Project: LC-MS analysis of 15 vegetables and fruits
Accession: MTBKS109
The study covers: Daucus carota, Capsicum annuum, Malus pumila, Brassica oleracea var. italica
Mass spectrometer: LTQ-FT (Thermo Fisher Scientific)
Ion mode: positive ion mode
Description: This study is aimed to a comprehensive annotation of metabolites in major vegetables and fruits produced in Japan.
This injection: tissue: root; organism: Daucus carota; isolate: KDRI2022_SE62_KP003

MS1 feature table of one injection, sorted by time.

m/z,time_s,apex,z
668.383,4150,2.4e4,-
355.229,4150,1.6e4,-
651.360,4150,1.3e4,-
673.341,4150,7.0e3,-
341.138,4154,6.0e4,1
491.132,4154,1.8e4,-
550.256,4154,1.7e4,-
323.127,4154,1.7e4,-
508.160,4154,1.2e4,-
404.319,4154,7.5e3,-
311.127,4159,3.0e4,-
612.645,4159,1.6e4,-
478.162,4159,1.5e4,-
613.691,4159,9.8e3,-
337.219,4159,6.0e3,-
411.198,4164,7.2e3,-
437.267,4164,4.5e3,-
839.162,4168,6.4e3,-
280.154,4176,1.3e4,-
382.247,4176,5.6e3,-
360.260,4176,4.3e3,-
391.250,4176,3.4e3,-
490.293,4180,2.1e4,-
395.223,4180,7.1e3,-
549.151,4186,3.0e4,-
747.088,4186,1.3e4,-
847.066,4186,7.5e3,-
670.713,4186,7.4e3,-
373.165,4186,6.1e3,-
528.222,4190,5.0e4,1
426.291,4190,5.6e3,-
959.675,4193,9.5e3,-
399.143,4196,3.3e4,-
381.132,4196,7.7e3,-
413.231,4196,6.1e3,-
339.235,4196,5.6e3,-
360.237,4196,4.4e3,-
517.185,4200,3.1e4,1
397.217,4200,1.0e4,-
363.293,4200,6.1e3,-
378.248,4200,5.6e3,-
361.274,4200,3.1e3,-
690.253,4203,2.8e4,1
962.239,4203,1.0e4,-
266.232,4203,3.5e3,-
750.202,4207,1.7e4,-
287.221,4207,5.1e3,-
376.232,4207,4.8e3,-
748.641,4211,1.5e4,-
751.778,4211,6.8e3,-
342.300,4215,6.4e4,-
670.708,4215,8.4e3,-
599.191,4221,4.1e4,1
429.133,4221,2.0e4,-
329.285,4221,4.8e3,-
250.209,4221,4.7e3,-
479.169,4226,2.4e4,-
668.385,4231,2.4e4,-
747.087,4231,1.6e4,-
613.690,4231,1.1e4,-
392.282,4236,5.5e3,-
477.153,4241,2.4e4,-
295.226,4241,6.3e3,-
229.179,4244,1.7e4,-
474.260,4244,1.3e4,-
250.177,4248,1.2e4,-
436.250,4248,5.6e3,-
507.263,4248,3.5e3,-
313.274,4254,1.2e4,-
847.061,4254,8.9e3,-
450.263,4254,5.4e3,-
750.204,4257,1.8e4,-
467.277,4260,1.8e4,-
657.232,4260,1.4e4,-
502.312,4260,1.1e4,-
967.420,4260,9.9e3,-
959.669,4260,8.7e3,-
323.239,4260,5.3e3,-
391.341,4260,3.7e3,-
361.277,4263,5.8e3,-
486.290,4265,2.5e4,-
395.223,4265,7.6e3,-
364.268,4265,5.1e3,-
858.467,4269,2.0e4,-
823.430,4269,1.3e4,-
841.451,4269,1.1e4,-
373.240,4269,9.3e3,-
377.289,4269,4.0e3,-
302.305,4273,1.4e4,-
345.281,4273,1.4e4,-
426.285,4273,5.6e3,-
378.254,4273,3.7e3,-
536.336,4273,3.5e3,-
583.255,4277,2.9e4,1
337.219,4277,7.5e3,-
339.233,4277,5.4e3,-
243.177,4277,4.9e3,-
759.243,4280,1.4e4,-
962.255,4280,1.1e4,-
390.303,4280,5.2e3,-
429.208,4280,5.2e3,-
279.158,4280,3.8e3,-
950.324,4283,2.0e4,-
955.281,4283,1.2e4,-
448.252,4283,7.6e3,-
639.228,4283,6.7e3,-
745.538,4283,5.3e3,-
255.159,4283,3.8e3,-
777.255,4285,8.5e3,-
459.143,4288,6.2e4,1
339.122,4291,1.5e4,-
321.112,4291,9.2e3,-
344.269,4294,9.2e3,-
399.248,4294,5.2e3,-
194.140,4294,5.1e3,-
283.264,4294,4.7e3,-
435.250,4298,1.6e4,-
480.307,4298,8.8e3,-
383.206,4301,3.9e3,-
390.266,4305,9.6e3,-
426.290,4305,5.1e3,-
474.261,4308,3.3e4,1
632.301,4308,1.3e4,-
397.218,4308,1.1e4,-
413.220,4311,4.4e3,-
751.765,4315,6.2e3,-
311.221,4319,5.8e3,-
323.238,4319,4.4e3,-
515.320,4323,3.8e4,1
359.261,4323,1.8e4,-
363.291,4323,6.7e3,-
246.134,4323,5.9e3,-
297.242,4323,5.6e3,-
450.261,4327,2.5e4,-
376.287,4327,1.7e4,-
569.256,4330,9.1e3,-
319.283,4330,5.6e3,-
964.822,4333,1.2e4,-
461.159,4333,5.6e3,-
842.299,4336,1.5e4,-
408.276,4336,7.0e3,-
687.243,4339,2.5e4,1
657.233,4339,1.4e4,-
847.260,4339,1.3e4,-
364.269,4339,6.8e3,-
196.017,4339,4.7e3,-
341.250,4343,4.1e4,-
381.243,4343,1.7e4,1
531.200,4343,1.0e4,-
399.240,4343,4.3e3,-
360.261,4343,4.3e3,-
325.213,4346,5.7e3,-
858.468,4351,2.5e4,-
841.445,4351,1.4e4,-
845.080,4351,6.4e3,-
932.311,4356,3.6e4,1
621.215,4356,1.3e4,-
325.255,4356,8.7e3,-
328.273,4356,8.0e3,-
410.165,4360,2.1e4,-
369.225,4360,8.5e3,-
789.212,4360,8.0e3,-
566.253,4362,2.4e4,-
583.252,4362,1.8e4,-
962.245,4365,1.2e4,-
385.165,4365,1.1e4,-
267.123,4368,3.7e4,-
677.020,4368,3.1e4,-
285.133,4368,2.6e4,-
747.088,4368,2.4e4,-
266.232,4371,4.0e4,-
580.312,4371,2.1e4,-
471.246,4371,1.2e4,-
341.138,4371,1.2e4,-
655.220,4371,1.2e4,-
287.162,4371,1.0e4,-
791.230,4371,6.2e3,-
194.140,4371,6.0e3,-
461.159,4374,1.6e4,-
494.286,4374,1.2e4,-
1120.615,4374,8.7e3,-
492.309,4376,1.7e4,-
690.253,4376,1.3e4,-
294.263,4376,1.1e4,-
327.271,4390,3.3e4,-
209.081,4394,5.3e4,-
953.246,4394,1.4e4,-
1127.640,4409,6.4e4,-
253.115,4419,4.3e4,-
253.044,4419,3.6e4,-
253.127,4424,3.2e4,-
364.321,4437,2.3e4,-
262.143,4441,5.1e4,-
959.684,4441,1.5e4,-
286.310,4458,4.0e4,-
632.298,4458,3.7e4,-
655.218,4458,1.9e4,-
271.188,4463,1.2e4,-
361.279,4463,5.1e3,-
387.180,4467,3.8e4,-
425.135,4467,1.4e4,-
409.162,4467,9.0e3,-
333.299,4467,8.3e3,-
363.290,4470,7.1e3,-
346.331,4474,4.0e4,1
339.235,4482,6.1e3,-
329.288,4482,5.5e3,-
640.344,4486,2.8e4,1
536.335,4486,1.6e4,-
672.798,4494,4.9e3,-
533.178,4498,1.5e4,-
932.314,4498,1.5e4,-
285.222,4498,7.2e3,-
438.260,4502,3.8e4,-
759.243,4502,3.0e4,1
363.294,4502,9.3e3,-
777.255,4502,8.4e3,-
748.644,4507,1.6e4,-
777.246,4507,9.2e3,-
621.214,4511,9.5e3,-
670.706,4511,9.3e3,-
498.260,4511,8.0e3,-
335.259,4511,6.9e3,-
357.244,4518,1.2e4,-
566.252,4521,2.2e4,-
371.326,4521,8.1e3,-
399.236,4521,6.2e3,-
748.637,4529,1.6e4,-
461.159,4529,1.3e4,-
377.288,4529,7.4e3,-
196.016,4529,4.4e3,-
964.825,4532,1.5e4,-
382.244,4532,7.4e3,-
452.272,4532,5.1e3,-
293.210,4532,5.0e3,-
282.185,4536,5.3e4,1
639.221,4540,3.3e4,-
426.288,4540,6.8e3,-
281.247,4540,4.6e3,-
794.277,4543,1.7e4,-
441.976,4546,7.5e3,-
464.277,4549,3.3e4,1
1104.892,4549,8.7e3,-
751.234,4553,1.5e4,-
746.284,4553,1.2e4,-
295.227,4558,1.4e4,-
324.207,4562,2.8e4,-
330.264,4562,1.6e4,-
335.219,4562,6.4e3,-
250.209,4565,3.9e3,-
751.773,4569,9.5e3,-
480.308,4574,5.9e4,-
777.254,4574,5.2e4,1
337.273,4574,3.0e4,-
359.171,4574,2.1e4,-
639.222,4574,2.0e4,-
367.157,4574,1.5e4,-
263.237,4578,2.2e4,-
732.302,4578,1.6e4,-
676.592,4578,8.7e3,-
750.989,4578,8.5e3,-
673.636,4578,4.9e3,-
669.173,4583,3.6e4,1
964.822,4583,1.5e4,-
390.302,4583,8.3e3,-
614.041,4583,5.0e3,-
616.840,4583,4.7e3,-
390.266,4583,4.4e3,-
402.357,4588,2.2e4,-
194.140,4588,6.5e3,-
494.298,4588,4.5e3,-
198.185,4592,1.7e4,-
363.293,4596,7.2e3,-
715.274,4603,3.2e4,-
736.587,4603,1.1e4,-
291.101,4612,6.3e4,1
621.172,4612,4.2e4,1
598.184,4612,3.2e4,1
669.245,4612,1.8e4,-
452.276,4612,1.6e4,-
672.381,4612,7.9e3,-
560.320,4616,7.2e3,-
637.147,4619,6.0e4,1
468.307,4623,5.1e4,1
562.951,4623,8.8e3,-
366.336,4627,6.3e4,1
327.008,4627,1.8e4,-
392.282,4627,7.9e3,-
271.208,4627,6.7e3,-
361.276,4627,5.3e3,-
653.198,4631,6.1e4,1
669.171,4631,3.0e4,1
329.005,4631,1.9e4,-
506.323,4631,1.2e4,-
841.122,4631,7.6e3,-
620.364,4635,3.3e4,-
377.291,4635,7.0e3,-
381.243,4639,2.0e4,1
423.274,4639,1.1e4,-
440.277,4643,2.3e4,-
397.218,4643,1.5e4,-
729.255,4647,1.3e4,-
512.270,4647,4.1e3,-
285.222,4654,7.3e3,-
408.279,4658,8.1e3,-
339.235,4658,6.2e3,-
698.866,4662,1.4e4,-
281.247,4662,6.5e3,-
675.316,4662,5.6e3,-
672.798,4662,4.3e3,-
263.237,4664,3.4e4,-
337.273,4664,3.2e4,-
499.325,4664,2.5e4,-
732.303,4664,1.6e4,-
1124.112,4664,1.1e4,-
480.308,4668,6.0e4,1
1035.640,4668,2.9e4,1
612.645,4668,1.9e4,-
959.676,4668,1.6e4,-
329.287,4668,7.0e3,-
962.243,4671,1.9e4,-
540.304,4671,1.4e4,-
583.256,4671,1.2e4,-
404.319,4671,8.5e3,-
520.267,4676,9.1e3,-
676.591,4676,8.6e3,-
570.320,4681,5.7e4,1
436.253,4681,1.1e4,-
580.325,4685,5.2e4,1
377.287,4685,5.5e3,-
250.209,4685,5.3e3,-
381.243,4689,2.1e4,-
357.245,4689,1.2e4,-
620.364,4694,2.1e4,-
423.273,4694,1.9e4,-
394.298,4698,7.0e3,-
478.209,4715,1.3e4,-
676.590,4715,9.4e3,-
478.164,4715,9.1e3,-
373.240,4715,8.6e3,-
478.121,4715,7.6e3,-
478.461,4715,6.2e3,-
750.203,4719,2.8e4,-
962.577,4719,2.7e4,1
748.641,4719,2.7e4,-
674.482,4719,2.7e4,-
747.086,4719,2.5e4,-
345.282,4719,1.9e4,-
516.245,4719,1.8e4,-
967.419,4719,1.5e4,-
959.682,4719,1.5e4,-
670.710,4719,1.4e4,-
750.982,4719,1.1e4,-
675.320,4719,9.0e3,-
377.289,4719,7.4e3,-
284.331,4722,3.3e4,-
500.273,4722,2.4e4,-
1120.608,4722,1.3e4,-
429.207,4722,7.9e3,-
325.255,4726,1.3e4,-
207.159,4726,6.9e3,-
271.209,4726,6.0e3,-
843.092,4730,1.9e4,-
397.217,4730,1.5e4,-
399.237,4739,7.5e3,-
435.250,4743,2.2e4,-
390.303,4746,7.4e3,-
404.319,4749,8.5e3,-
508.292,4749,4.7e3,-
383.259,4752,1.1e4,-
704.269,4755,1.8e4,-
404.124,4755,1.8e4,-
328.274,4755,1.4e4,-
372.098,4755,6.4e3,-
508.281,4755,6.0e3,-
966.124,4755,5.5e3,-
295.227,4758,1.1e4,-
436.253,4758,1.0e4,-
313.273,4758,9.4e3,-
330.262,4758,9.0e3,-
339.234,4758,5.7e3,-
335.220,4758,5.7e3,-
467.276,4761,3.6e4,-
677.371,4761,3.5e4,-
376.287,4761,2.8e4,-
693.343,4761,1.8e4,-
311.221,4761,1.2e4,-
313.238,4761,4.5e3,-
655.389,4764,6.1e4,1
637.379,4764,2.4e4,-
331.283,4764,2.2e4,-
394.298,4764,5.8e3,-
361.276,4764,4.3e3,-
279.157,4764,4.0e3,-
364.269,4767,1.0e4,-
502.314,4767,8.9e3,-
507.267,4767,8.9e3,-
346.283,4767,5.4e3,-
281.247,4767,4.3e3,-
324.132,4771,5.6e3,-
